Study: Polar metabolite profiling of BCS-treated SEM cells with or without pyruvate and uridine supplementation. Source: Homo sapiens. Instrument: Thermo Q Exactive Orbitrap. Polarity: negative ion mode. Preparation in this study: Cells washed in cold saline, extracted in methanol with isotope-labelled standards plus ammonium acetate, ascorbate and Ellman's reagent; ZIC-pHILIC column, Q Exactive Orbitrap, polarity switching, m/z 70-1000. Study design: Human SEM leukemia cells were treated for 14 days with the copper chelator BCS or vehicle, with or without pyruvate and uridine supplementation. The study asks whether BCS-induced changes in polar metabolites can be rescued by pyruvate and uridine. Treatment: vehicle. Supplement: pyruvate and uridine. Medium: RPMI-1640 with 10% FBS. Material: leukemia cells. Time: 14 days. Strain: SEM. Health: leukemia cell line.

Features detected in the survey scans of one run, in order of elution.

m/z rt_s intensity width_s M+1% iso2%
413.953 140 1.4e5 12 10 -
385.034 140 1.2e5 4 - -
464.302 140 1.1e5 3 - -
428.002 140 1.0e5 3 - -
399.048 140 9.2e4 6 - -
526.165 140 9.1e4 4 - -
330.001 140 8.6e4 4 - -
312.996 140 7.5e4 4 - -
490.881 141 6.2e5 4 20 21
461.041 141 6.0e5 4 15 -
173.118 141 5.3e5 6 - -
373.991 141 4.1e5 4 18 9
168.012 141 3.6e5 81 - -
151.051 141 3.4e5 6 - -
549.950 141 2.7e5 6 27 14
143.071 141 2.3e5 86 - -
185.082 141 2.1e5 31 - -
424.991 141 2.1e5 3 24 -
258.171 141 2.0e5 6 - -
169.087 141 1.9e5 15 - -
133.041 141 1.8e5 4 - -
171.066 141 1.7e5 93 - -
199.007 141 1.7e5 15 - -
187.098 141 1.7e5 30 - -
131.071 141 1.7e5 32 - -
254.698 141 1.6e5 4 - -
371.066 141 1.6e5 103 - -
185.987 141 1.5e5 48 - -
199.097 141 1.5e5 45 - -
241.144 141 1.4e5 6 - -
198.990 141 1.4e5 33 - -
257.981 141 1.4e5 7 - -
529.997 141 1.1e5 6 - -
435.031 141 1.1e5 6 - -
229.023 141 9.8e4 4 - -
93.001 141 9.2e4 68 - -
244.155 141 8.5e4 4 - -
339.157 141 8.3e4 5 - -
149.061 141 8.3e4 7 - -
259.033 141 7.5e4 7 - -
257.176 141 7.4e4 4 - -
354.102 141 6.8e4 9 - -
514.672 141 6.7e4 4 - -
348.978 141 6.5e4 6 - -
429.023 142 1.1e5 6 16 -
346.980 142 7.5e4 6 - -
93.034 142 2.8e5 30 - -
646.987 142 1.1e5 7 - -
243.160 142 1.0e5 6 - -
483.023 142 8.8e4 18 - -
109.041 142 8.3e4 17 - -
172.991 145 1.2e5 15 - -
178.983 147 2.7e5 12 - -
178.998 147 2.0e5 9 - -
115.004 147 8.9e4 33 - -
169.098 147 8.3e4 24 - -
200.174 147 8.3e4 11 - -
117.056 147 6.6e4 6 - -
96.970 148 1.8e5 40 - -
137.024 148 1.7e5 18 - -
179.055 148 1.6e5 16 - -
152.035 148 7.6e4 27 - -
114.020 148 7.4e4 9 - -
148.988 150 1.9e5 19 - -
257.981 150 7.7e4 3 - -
149.002 150 7.4e4 8 - -
662.982 151 2.0e5 13 29 17
179.000 151 3.7e5 12 - -
151.040 151 3.6e5 74 - -
764.974 151 1.9e5 9 - -
184.983 151 9.7e4 14 - -
148.988 153 2.5e5 9 - -
135.971 153 1.2e5 29 - -
136.016 153 8.8e4 17 - -
166.014 153 7.8e4 18 - -
398.970 153 7.5e4 14 - -
117.056 153 6.7e4 11 - -
605.970 154 8.6e5 14 28 16
337.991 154 2.8e5 15 14 -
290.990 154 2.6e5 15 17 13
306.019 154 1.5e5 13 - -
148.945 154 1.1e5 11 - -
187.061 154 9.7e4 24 - -
113.024 154 8.1e4 15 - -
426.957 155 1.3e5 17 - -
178.984 156 3.9e5 12 - -
149.000 156 2.7e5 30 - -
183.995 156 2.0e5 15 - -
178.928 156 1.7e5 14 - -
183.990 156 1.4e5 15 - -
627.954 156 8.9e4 14 36 -
75.009 157 1.1e6 6 - -
224.986 157 1.4e5 12 - -
210.023 157 8.8e4 14 - -
426.955 159 1.6e5 18 - -
179.000 160 4.2e5 11 - -
139.994 160 7.7e4 18 - -
230.986 160 7.1e4 8 - -
398.944 160 7.0e4 15 - -
125.035 160 6.5e4 8 - -
